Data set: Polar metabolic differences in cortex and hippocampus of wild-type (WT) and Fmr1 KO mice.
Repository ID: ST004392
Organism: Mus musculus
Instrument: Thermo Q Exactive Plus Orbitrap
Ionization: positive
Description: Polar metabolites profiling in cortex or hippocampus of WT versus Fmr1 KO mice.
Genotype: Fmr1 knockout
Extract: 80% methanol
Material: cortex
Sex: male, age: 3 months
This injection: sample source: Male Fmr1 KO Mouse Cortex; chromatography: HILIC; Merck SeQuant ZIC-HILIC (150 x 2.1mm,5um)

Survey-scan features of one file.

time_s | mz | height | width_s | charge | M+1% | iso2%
7 | 409.271 | 4.6e5 | 26 | 1 | 21 | -
7 | 393.297 | 1.8e5 | 26 | - | - | -
7 | 198.080 | 1.1e5 | 25 | - | - | -
7 | 465.196 | 5.8e4 | 13 | - | - | -
7 | 239.248 | 3.8e4 | 7 | - | - | -
9 | 171.157 | 7.7e4 | 9 | - | - | -
12 | 168.069 | 5.1e5 | 26 | - | - | -
12 | 216.157 | 2.8e5 | 28 | - | - | -
12 | 423.130 | 2.3e5 | 29 | - | - | -
12 | 243.185 | 2.2e5 | 28 | - | - | -
12 | 158.083 | 1.5e5 | 20 | - | - | -
12 | 213.138 | 1.1e5 | 13 | - | - | -
12 | 147.092 | 5.4e4 | 29 | - | - | -
12 | 250.093 | 4.7e4 | 22 | - | - | -
13 | 425.128 | 1.2e5 | 26 | - | - | -
13 | 170.060 | 4.5e4 | 32 | - | - | -
13 | 115.123 | 4.0e4 | 9 | - | - | -
13 | 126.128 | 3.1e4 | 12 | - | - | -
13 | 156.081 | 3.0e4 | 9 | - | - | -
13 | 133.086 | 2.5e4 | 45 | - | - | -
16 | 140.143 | 2.8e4 | 13 | - | - | -
16 | 103.087 | 2.6e4 | 10 | - | - | -
18 | 242.158 | 2.8e4 | 19 | - | - | -
21 | 382.041 | 1.3e5 | 7 | - | - | -
21 | 128.046 | 3.9e4 | 18 | - | - | -
21 | 182.009 | 3.3e4 | 66 | - | - | -
22 | 224.914 | 5.7e5 | 6 | - | - | -
22 | 119.086 | 5.0e5 | 10 | - | - | -
22 | 278.038 | 4.8e5 | 26 | - | - | -
22 | 226.913 | 4.3e5 | 6 | - | - | -
22 | 183.186 | 3.3e5 | 26 | 1 | 12 | -
22 | 121.966 | 2.8e5 | 6 | - | - | -
22 | 236.028 | 2.7e5 | 13 | - | - | -
22 | 156.042 | 2.7e5 | 29 | - | - | -
22 | 411.094 | 2.5e5 | 9 | - | - | -
22 | 290.074 | 2.4e5 | 12 | - | - | -
22 | 369.084 | 2.4e5 | 13 | - | - | -
22 | 274.097 | 2.3e5 | 9 | - | - | -
22 | 280.036 | 2.0e5 | 26 | - | - | -
22 | 127.123 | 1.8e5 | 12 | - | - | -
22 | 73.077 | 1.7e5 | 9 | - | - | -
22 | 381.120 | 1.7e5 | 9 | - | - | -
22 | 99.092 | 1.6e5 | 28 | - | - | -
22 | 85.077 | 1.6e5 | 29 | - | - | -
22 | 413.092 | 1.4e5 | 6 | - | - | -
22 | 327.073 | 1.4e5 | 16 | - | - | -
22 | 101.108 | 1.3e5 | 15 | - | - | -
22 | 131.962 | 1.3e5 | 9 | - | - | -
22 | 153.139 | 1.3e5 | 28 | - | - | -
22 | 371.081 | 1.2e5 | 25 | - | - | -
22 | 129.048 | 1.2e5 | 29 | - | - | -
22 | 292.073 | 1.2e5 | 23 | - | - | -
22 | 159.075 | 1.1e5 | 15 | - | - | -
22 | 228.911 | 1.0e5 | 10 | - | - | -
22 | 238.026 | 9.6e4 | 28 | - | - | -
22 | 152.022 | 9.5e4 | 12 | - | - | -
22 | 123.965 | 9.2e4 | 6 | - | - | -
22 | 145.979 | 9.0e4 | 9 | - | - | -
22 | 329.071 | 7.3e4 | 23 | - | - | -
22 | 302.129 | 7.1e4 | 23 | - | - | -
22 | 221.034 | 6.6e4 | 15 | - | - | -
22 | 212.105 | 6.1e4 | 10 | - | - | -
22 | 137.107 | 5.9e4 | 29 | - | - | -
22 | 208.133 | 4.3e4 | 64 | - | - | -
22 | 79.022 | 4.2e4 | 61 | - | - | -
22 | 154.065 | 4.2e4 | 15 | - | - | -
22 | 160.097 | 3.2e4 | 41 | - | - | -
22 | 201.204 | 3.2e4 | 34 | - | - | -
22 | 115.112 | 3.0e4 | 23 | - | - | -
22 | 181.060 | 2.9e4 | 22 | - | - | -
23 | 172.076 | 6.0e4 | 15 | - | - | -
23 | 74.099 | 5.2e4 | 19 | - | - | -
23 | 160.170 | 4.4e4 | 26 | - | - | -
23 | 94.930 | 4.2e4 | 22 | - | - | -
23 | 277.105 | 3.8e4 | 22 | - | - | -
23 | 291.253 | 3.6e4 | 51 | - | - | -
23 | 177.102 | 3.1e4 | 9 | - | - | -
23 | 92.058 | 3.1e4 | 22 | - | - | -
23 | 146.154 | 2.8e4 | 13 | - | - | -
25 | 74.072 | 3.3e5 | 10 | - | - | -
25 | 230.248 | 3.4e4 | 45 | - | - | -
25 | 182.118 | 3.4e4 | 69 | - | - | -
26 | 114.128 | 4.3e5 | 10 | - | - | -
26 | 131.064 | 2.6e5 | 28 | - | - | -
26 | 198.128 | 2.4e5 | 25 | - | - | -
26 | 200.143 | 2.3e5 | 29 | - | - | -
26 | 444.404 | 2.3e5 | 26 | - | - | -
26 | 437.165 | 2.0e5 | 26 | 1 | 14 | -
26 | 183.095 | 1.6e5 | 26 | - | - | -
26 | 232.040 | 1.5e5 | 10 | - | - | -
26 | 352.182 | 1.4e5 | 25 | - | - | -
26 | 128.144 | 1.1e5 | 25 | - | - | -
26 | 202.123 | 9.6e4 | 26 | - | - | -
26 | 122.097 | 7.3e4 | 10 | - | - | -
26 | 130.065 | 4.9e4 | 28 | - | - | -
26 | 115.123 | 4.8e4 | 19 | - | - | -
26 | 165.048 | 4.4e4 | 22 | - | - | -
26 | 160.103 | 4.1e4 | 23 | - | - | -
26 | 181.097 | 3.9e4 | 19 | - | - | -
26 | 177.127 | 3.7e4 | 16 | - | - | -
26 | 164.136 | 3.4e4 | 12 | - | - | -
26 | 179.118 | 3.1e4 | 9 | - | - | -
26 | 196.080 | 2.9e4 | 16 | - | - | -
28 | 79.042 | 3.2e4 | 32 | - | - | -
29 | 186.124 | 3.3e4 | 67 | - | - | -
29 | 664.456 | 2.5e4 | 18 | - | - | -
31 | 158.083 | 2.1e5 | 9 | - | - | -
31 | 173.165 | 3.1e4 | 16 | - | - | -
31 | 327.253 | 2.8e4 | 10 | - | - | -
31 | 151.075 | 2.7e4 | 31 | - | - | -
31 | 235.169 | 2.6e4 | 15 | - | - | -
32 | 238.167 | 3.0e4 | 26 | - | - | -
32 | 181.122 | 2.8e4 | 15 | - | - | -
32 | 117.066 | 2.7e4 | 12 | - | - | -
32 | 339.264 | 2.6e4 | 20 | - | - | -
34 | 212.087 | 4.3e4 | 15 | - | - | -
35 | 87.064 | 3.1e4 | 47 | - | - | -
37 | 96.081 | 3.2e4 | 50 | - | - | -
37 | 536.165 | 2.7e4 | 20 | - | - | -
37 | 304.175 | 2.3e4 | 16 | - | - | -
37 | 242.248 | 2.2e4 | 15 | - | - | -
38 | 236.028 | 2.2e5 | 7 | - | - | -
38 | 118.082 | 5.4e4 | 23 | - | - | -
38 | 198.149 | 2.9e4 | 15 | - | - | -
38 | 270.243 | 2.6e4 | 13 | - | - | -
39 | 324.217 | 4.6e4 | 61 | - | - | -
39 | 445.408 | 2.9e4 | 12 | - | - | -
39 | 132.077 | 2.7e4 | 26 | - | - | -
39 | 164.115 | 2.4e4 | 26 | - | - | -
39 | 183.070 | 2.3e4 | 13 | - | - | -
41 | 126.078 | 2.5e4 | 7 | - | - | -
42 | 227.200 | 2.7e4 | 10 | - | - | -
45 | 263.081 | 4.3e4 | 48 | - | - | -
45 | 131.962 | 3.5e4 | 12 | - | - | -
47 | 120.091 | 3.1e4 | 35 | - | - | -
47 | 277.180 | 3.1e4 | 31 | - | - | -
48 | 92.037 | 4.6e5 | 29 | - | - | -
48 | 130.164 | 3.5e4 | 9 | - | - | -
48 | 174.149 | 3.1e4 | 32 | - | - | -
50 | 382.041 | 1.0e5 | 20 | - | - | -
50 | 202.107 | 4.4e4 | 38 | - | - | -
50 | 181.097 | 3.0e4 | 20 | - | - | -
50 | 186.149 | 2.9e4 | 28 | - | - | -
50 | 148.112 | 2.7e4 | 15 | - | - | -
50 | 165.091 | 2.3e4 | 13 | - | - | -
51 | 191.085 | 1.4e5 | 6 | - | - | -
51 | 149.074 | 7.0e4 | 7 | - | - | -
51 | 235.205 | 2.6e4 | 19 | - | - | -
51 | 124.112 | 2.6e4 | 19 | - | - | -
51 | 264.196 | 2.3e4 | 12 | - | - | -
53 | 244.189 | 4.4e4 | 23 | - | - | -
53 | 168.102 | 4.0e4 | 34 | - | - | -
53 | 140.107 | 3.7e4 | 69 | - | - | -
53 | 140.071 | 2.6e4 | 9 | - | - | -
53 | 88.079 | 2.6e4 | 12 | - | - | -
54 | 171.157 | 4.9e4 | 15 | - | - | -
54 | 120.066 | 3.1e4 | 28 | - | - | -
54 | 75.056 | 3.1e4 | 50 | - | - | -
54 | 339.345 | 2.7e4 | 29 | - | - | -
56 | 161.107 | 4.2e4 | 34 | - | - | -
56 | 165.139 | 3.6e4 | 7 | - | - | -
56 | 170.060 | 3.3e4 | 28 | - | - | -
56 | 181.060 | 3.1e4 | 9 | - | - | -
56 | 283.175 | 2.9e4 | 39 | - | - | -
57 | 212.106 | 5.6e4 | 29 | - | - | -
57 | 130.164 | 4.3e4 | 10 | - | - | -
58 | 173.156 | 3.8e4 | 12 | - | - | -
58 | 149.082 | 3.3e4 | 34 | - | - | -
58 | 90.018 | 2.6e4 | 15 | - | - | -
58 | 201.112 | 2.4e4 | 10 | - | - | -
60 | 158.083 | 1.0e5 | 18 | - | - | -
60 | 232.040 | 9.4e4 | 16 | - | - | -
60 | 329.071 | 4.6e4 | 12 | - | - | -
60 | 238.026 | 4.5e4 | 9 | - | - | -
60 | 146.009 | 4.2e4 | 28 | - | - | -
60 | 267.195 | 3.4e4 | 19 | - | - | -
60 | 256.169 | 3.1e4 | 13 | - | - | -
60 | 148.087 | 2.7e4 | 10 | - | - | -
61 | 74.099 | 5.3e4 | 13 | - | - | -
61 | 118.069 | 4.4e4 | 47 | - | - | -
61 | 106.087 | 3.0e4 | 23 | - | - | -
63 | 184.133 | 3.2e4 | 50 | - | - | -
63 | 167.107 | 2.8e4 | 50 | - | - | -
63 | 108.056 | 2.6e4 | 36 | - | - | -
64 | 74.072 | 5.7e5 | 10 | - | - | -
64 | 114.128 | 5.2e5 | 12 | - | - | -
64 | 73.077 | 2.5e5 | 10 | - | - | -
64 | 131.064 | 2.3e5 | 44 | - | - | -
64 | 437.164 | 2.2e5 | 18 | - | - | -
64 | 176.020 | 1.5e5 | 12 | - | - | -
64 | 204.051 | 1.1e5 | 19 | - | - | -
64 | 152.022 | 7.5e4 | 16 | - | - | -
64 | 118.082 | 6.3e4 | 34 | - | - | -
64 | 211.126 | 5.0e4 | 15 | - | - | -
64 | 163.087 | 5.0e4 | 18 | - | - | -
64 | 164.136 | 4.3e4 | 22 | - | - | -
64 | 167.118 | 4.2e4 | 50 | - | - | -
64 | 134.060 | 4.2e4 | 28 | - | - | -
64 | 115.123 | 3.8e4 | 29 | - | - | -
64 | 153.066 | 3.7e4 | 28 | - | - | -
